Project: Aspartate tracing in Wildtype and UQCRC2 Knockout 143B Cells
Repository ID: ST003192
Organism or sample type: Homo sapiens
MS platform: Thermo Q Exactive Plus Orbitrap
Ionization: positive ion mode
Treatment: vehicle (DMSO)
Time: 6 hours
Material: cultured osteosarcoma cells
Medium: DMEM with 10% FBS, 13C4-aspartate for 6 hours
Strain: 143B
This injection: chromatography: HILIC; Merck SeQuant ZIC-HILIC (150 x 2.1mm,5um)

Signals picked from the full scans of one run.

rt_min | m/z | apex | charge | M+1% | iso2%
5.48 | 121.065 | 4.3e4 | - | - | -
5.48 | 186.149 | 4.2e4 | - | - | -
5.51 | 85.029 | 1.7e5 | - | - | -
5.51 | 365.158 | 8.8e4 | - | - | -
5.51 | 155.106 | 7.3e4 | - | - | -
5.51 | 267.143 | 4.1e4 | - | - | -
5.51 | 369.428 | 4.1e4 | - | - | -
5.51 | 348.174 | 4.1e4 | - | - | -
5.51 | 169.097 | 3.9e4 | - | - | -
5.53 | 461.138 | 1.1e5 | - | - | -
5.53 | 236.124 | 1.1e5 | - | - | -
5.53 | 145.049 | 1.0e5 | - | - | -
5.53 | 183.095 | 5.0e4 | - | - | -
5.53 | 168.077 | 4.9e4 | - | - | -
5.53 | 251.070 | 4.6e4 | - | - | -
5.56 | 76.076 | 1.9e5 | - | - | -
5.56 | 158.081 | 7.5e4 | - | - | -
5.56 | 446.167 | 7.5e4 | - | - | -
5.56 | 143.154 | 6.5e4 | - | - | -
5.56 | 205.120 | 4.9e4 | - | - | -
5.56 | 612.180 | 4.4e4 | - | - | -
5.56 | 203.081 | 4.1e4 | - | - | -
5.56 | 282.279 | 4.0e4 | - | - | -
5.58 | 79.019 | 1.5e5 | - | - | -
5.58 | 180.102 | 8.0e4 | - | - | -
5.58 | 120.089 | 4.5e4 | - | - | -
5.58 | 256.175 | 3.8e4 | - | - | -
5.58 | 166.097 | 3.5e4 | - | - | -
5.60 | 190.107 | 2.0e5 | - | - | -
5.60 | 86.100 | 1.4e5 | - | - | -
5.60 | 180.138 | 4.8e4 | - | - | -
5.60 | 432.279 | 3.7e4 | - | - | -
5.60 | 159.157 | 3.3e4 | - | - | -
5.63 | 212.086 | 2.4e5 | - | - | -
5.63 | 502.410 | 2.0e5 | - | - | -
5.63 | 212.081 | 8.5e4 | - | - | -
5.63 | 758.220 | 8.5e4 | - | - | -
5.63 | 152.057 | 5.8e4 | - | - | -
5.63 | 132.117 | 5.2e4 | - | - | -
5.63 | 271.226 | 4.7e4 | - | - | -
5.63 | 82.066 | 4.3e4 | - | - | -
5.63 | 134.060 | 4.1e4 | - | - | -
5.65 | 184.060 | 4.2e5 | - | - | -
5.65 | 132.098 | 3.4e5 | - | - | -
5.65 | 202.071 | 1.7e5 | - | - | -
5.65 | 201.087 | 1.1e5 | - | - | -
5.65 | 270.074 | 7.9e4 | - | - | -
5.65 | 343.093 | 5.0e4 | - | - | -
5.65 | 192.102 | 4.5e4 | - | - | -
5.68 | 118.082 | 2.3e5 | - | - | -
5.68 | 106.086 | 1.5e5 | - | - | -
5.68 | 79.042 | 1.5e5 | - | - | -
5.68 | 175.096 | 6.3e4 | - | - | -
5.70 | 261.088 | 1.9e5 | - | - | -
5.70 | 370.233 | 1.4e5 | - | - | -
5.70 | 298.154 | 9.8e4 | - | - | -
5.70 | 121.101 | 5.2e4 | - | - | -
5.70 | 505.221 | 5.2e4 | - | - | -
5.70 | 304.175 | 5.0e4 | - | - | -
5.70 | 115.087 | 4.8e4 | - | - | -
5.70 | 70.074 | 4.2e4 | - | - | -
5.72 | 137.046 | 2.9e5 | - | - | -
5.72 | 80.050 | 1.7e5 | - | - | -
5.72 | 257.053 | 1.7e5 | - | - | -
5.72 | 133.099 | 1.7e5 | - | - | -
5.72 | 414.208 | 8.8e4 | - | - | -
5.72 | 122.081 | 6.5e4 | - | - | -
5.72 | 141.983 | 5.8e4 | - | - | -
5.72 | 231.134 | 3.9e4 | - | - | -
5.75 | 86.100 | 2.1e5 | - | - | -
5.75 | 277.061 | 1.4e5 | - | - | -
5.75 | 184.169 | 7.5e4 | - | - | -
5.75 | 156.050 | 7.2e4 | - | - | -
5.75 | 307.043 | 6.5e4 | - | - | -
5.75 | 421.199 | 6.0e4 | - | - | -
5.75 | 127.123 | 5.8e4 | - | - | -
5.75 | 173.092 | 4.9e4 | - | - | -
5.75 | 156.077 | 4.4e4 | - | - | -
5.75 | 216.123 | 4.4e4 | - | - | -
5.75 | 137.025 | 4.0e4 | - | - | -
5.77 | 83.050 | 1.2e5 | - | - | -
5.77 | 337.072 | 1.0e5 | - | - | -
5.77 | 611.183 | 7.4e4 | - | - | -
5.77 | 177.134 | 7.4e4 | - | - | -
5.77 | 115.076 | 5.7e4 | - | - | -
5.77 | 663.452 | 4.7e4 | - | - | -
5.77 | 223.096 | 3.6e4 | - | - | -
5.80 | 150.051 | 1.2e5 | - | - | -
5.80 | 127.073 | 1.1e5 | - | - | -
5.80 | 291.069 | 8.6e4 | - | - | -
5.80 | 183.101 | 7.7e4 | - | - | -
5.80 | 383.115 | 7.6e4 | - | - | -
5.80 | 267.195 | 6.7e4 | - | - | -
5.80 | 105.037 | 6.7e4 | - | - | -
5.80 | 303.122 | 5.0e4 | - | - | -
5.80 | 126.066 | 5.0e4 | - | - | -
5.80 | 124.039 | 4.4e4 | - | - | -
5.82 | 118.082 | 2.7e5 | - | - | -
5.82 | 151.058 | 1.3e5 | - | - | -
5.82 | 355.028 | 9.4e4 | - | - | -
